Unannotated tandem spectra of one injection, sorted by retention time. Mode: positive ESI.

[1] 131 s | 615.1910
- intense (above 50% of base peak): 337.104
- moderate (15-50%): 301.075
- faint (below 15%): 338.103, 303.075, 415.957, 363.918, 303.000, 418.908, 494.971, 281.025, 302.079, 338.990, 563.468, 149.058, 450.942

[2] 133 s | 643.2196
- intense (above 50% of base peak): 365.135
- faint (below 15%): 366.140, 301.073, 149.058, 302.082, 280.091, 283.228, 337.117, 591.667, 407.037, 154.066, 546.510, 619.519, 140.019, 314.875, 463.854

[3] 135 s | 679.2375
- intense (above 50% of base peak): 365.136
- moderate (15-50%): 337.104, 366.142
- faint (below 15%): 338.107, 365.070, 493.039, 525.246, 197.011, 518.784, 631.182, 366.067, 337.021, 366.104, 399.138, 559.637, 648.685, 503.148, 317.172

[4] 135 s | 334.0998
- intense (above 50% of base peak): 149.059
- moderate (15-50%): 105.034
- faint (below 15%): 150.062, 263.095, 215.020, 137.012, 190.036, 193.992, 209.944, 125.097, 197.008, 181.930, 113.134, 294.365, 315.129, 312.834, 273.141, 278.920

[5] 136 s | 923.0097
- intense (above 50% of base peak): 923.014, 789.991
- moderate (15-50%): 677.977, 321.932, 245.935, 247.929, 565.957
- faint (below 15%): 341.939, 167.939, 453.948, 339.934, 248.917, 250.907, 657.972, 319.930, 433.946, 236.962, 292.939

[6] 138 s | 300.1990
- intense (above 50% of base peak): 300.200
- moderate (15-50%): 202.103, 216.121, 250.162, 200.148
- faint (below 15%): 283.020, 245.146, 143.094, 171.128, 193.145, 230.146, 244.977, 264.893, 145.049, 175.148, 197.018, 234.177, 270.245

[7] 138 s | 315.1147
- intense (above 50% of base peak): 149.059
- faint (below 15%): 150.063, 105.032

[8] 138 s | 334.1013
- intense (above 50% of base peak): 149.060
- moderate (15-50%): 150.063, 334.098, 105.034
- faint (below 15%): 215.022, 218.913, 250.005, 119.088, 265.055, 282.084, 151.069, 208.864, 197.011, 278.806, 276.320, 331.338, 280.945, 332.220

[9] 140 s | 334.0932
- intense (above 50% of base peak): 149.060
- moderate (15-50%): 334.097
- faint (below 15%): 150.066, 151.066, 105.033, 179.000, 267.059, 273.081, 299.962, 105.049, 244.999, 216.019, 243.059, 121.099, 260.070, 215.026, 241.039, 250.878

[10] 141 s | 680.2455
- intense (above 50% of base peak): 365.135, 337.105
- moderate (15-50%): 366.138
- faint (below 15%): 338.106, 348.132, 464.046, 374.997, 339.137, 149.066, 339.108, 367.144, 123.119

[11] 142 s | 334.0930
- intense (above 50% of base peak): 149.060
- moderate (15-50%): 334.095, 150.065
- faint (below 15%): 105.035, 301.253, 149.132, 234.094, 198.027, 166.057, 291.052, 315.125, 205.917, 215.022, 306.845, 324.959, 215.064, 118.000, 148.989

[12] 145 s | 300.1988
- intense (above 50% of base peak): 300.199, 193.139
- faint (below 15%): 123.118, 202.108, 102.091, 216.126, 194.141, 206.150, 145.049, 124.125, 184.172, 81.075, 260.989, 176.092, 197.012, 204.151, 216.085, 113.046

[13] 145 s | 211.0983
- intense (above 50% of base peak): 149.061, 105.032
- faint (below 15%): 150.064, 199.045, 99.042, 205.041, 177.019, 99.988, 84.960, 106.037, 89.056, 161.010, 135.080, 193.123, 125.004, 209.067, 130.951, 206.006

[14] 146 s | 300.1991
- intense (above 50% of base peak): 300.197, 193.138
- moderate (15-50%): 102.092
- faint (below 15%): 202.110, 123.114, 216.121, 159.065, 256.056, 103.094, 93.084, 217.122, 257.251, 156.104, 84.079, 99.046, 124.117, 133.090, 95.080

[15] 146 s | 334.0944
- intense (above 50% of base peak): 149.059
- moderate (15-50%): 334.097
- faint (below 15%): 150.064, 105.034, 322.391, 237.078, 282.074, 180.937, 215.017, 214.999

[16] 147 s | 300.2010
- intense (above 50% of base peak): 193.139, 300.199
- moderate (15-50%): 105.032, 102.090, 216.120, 283.024
- faint (below 15%): 123.115, 202.106, 256.297, 201.084, 163.073, 244.071, 215.018, 288.058, 280.060, 213.168, 261.103, 233.075

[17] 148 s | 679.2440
- intense (above 50% of base peak): 365.137
- moderate (15-50%): 337.104, 366.142
- faint (below 15%): 338.105, 367.138, 579.904, 590.769, 610.570, 187.021

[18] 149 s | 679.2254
- intense (above 50% of base peak): 365.136, 337.105
- moderate (15-50%): 366.141
- faint (below 15%): 338.105, 337.055, 637.541, 365.068, 243.095, 364.156, 564.420, 486.030, 163.079, 445.981, 104.982

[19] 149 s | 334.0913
- intense (above 50% of base peak): 149.061
- moderate (15-50%): 150.063
- faint (below 15%): 105.033, 151.097, 215.022, 197.009, 237.930, 179.002, 175.107, 296.938, 148.839, 149.860, 151.064, 173.998, 273.997, 201.032, 313.066, 146.059

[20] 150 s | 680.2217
- intense (above 50% of base peak): 365.136, 337.104
- moderate (15-50%): 366.140
- faint (below 15%): 338.109, 367.149, 637.541, 339.113, 365.061, 247.015

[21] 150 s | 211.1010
- intense (above 50% of base peak): 149.059
- moderate (15-50%): 105.033
- faint (below 15%): 150.065, 168.079, 83.974, 193.934

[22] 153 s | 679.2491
- intense (above 50% of base peak): 365.135, 337.105
- moderate (15-50%): 366.143
- faint (below 15%): 338.108, 367.150, 451.046, 358.983, 197.006, 331.939, 105.029

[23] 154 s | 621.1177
- intense (above 50% of base peak): 337.105
- moderate (15-50%): 338.108
- faint (below 15%): 377.000, 339.104, 287.022, 455.887, 459.797, 554.021, 232.000, 245.936, 379.942, 337.030, 501.049, 197.005, 513.957, 475.977, 228.909, 336.990

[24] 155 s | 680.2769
- intense (above 50% of base peak): 365.137
- moderate (15-50%): 337.105, 366.135
- faint (below 15%): 338.112, 367.143, 365.047, 368.159, 547.014, 339.112, 337.055, 538.219

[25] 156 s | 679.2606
- intense (above 50% of base peak): 365.135, 337.104
- moderate (15-50%): 366.141, 338.109
- faint (below 15%): 339.103, 244.104, 559.095, 339.080, 585.548

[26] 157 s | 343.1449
- intense (above 50% of base peak): 163.076
- moderate (15-50%): 105.033, 164.079
- faint (below 15%): 293.937, 315.659, 340.912, 298.148, 221.124, 324.087, 306.133

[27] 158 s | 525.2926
- intense (above 50% of base peak): 525.286
- faint (below 15%): 337.102, 105.035, 485.547, 381.061, 458.213, 312.022, 369.068, 284.082, 411.439, 452.917, 505.203, 77.038, 239.089, 522.851, 213.036, 231.054, 502.507

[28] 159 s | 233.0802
- intense (above 50% of base peak): 233.077
- moderate (15-50%): 105.033
- faint (below 15%): 166.993, 106.037, 206.017, 164.982, 176.944, 130.999, 209.054, 207.057, 178.989, 192.925, 196.998, 189.005, 209.097, 215.019, 211.020

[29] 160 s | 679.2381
- intense (above 50% of base peak): 365.136, 337.102
- moderate (15-50%): 366.139
- faint (below 15%): 338.102, 367.145

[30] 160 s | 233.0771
- intense (above 50% of base peak): 233.078
- moderate (15-50%): 105.034
- faint (below 15%): 215.024, 77.037, 197.014, 160.985, 209.074, 179.005, 105.019, 161.994, 178.005, 198.019, 178.954

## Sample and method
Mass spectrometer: maXis
Study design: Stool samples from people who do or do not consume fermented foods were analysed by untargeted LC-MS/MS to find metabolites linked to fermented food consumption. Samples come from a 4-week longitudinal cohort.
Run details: run type: blank
Project: Danone fermentation study
Keywords: fecal, fermentation, fermented foods
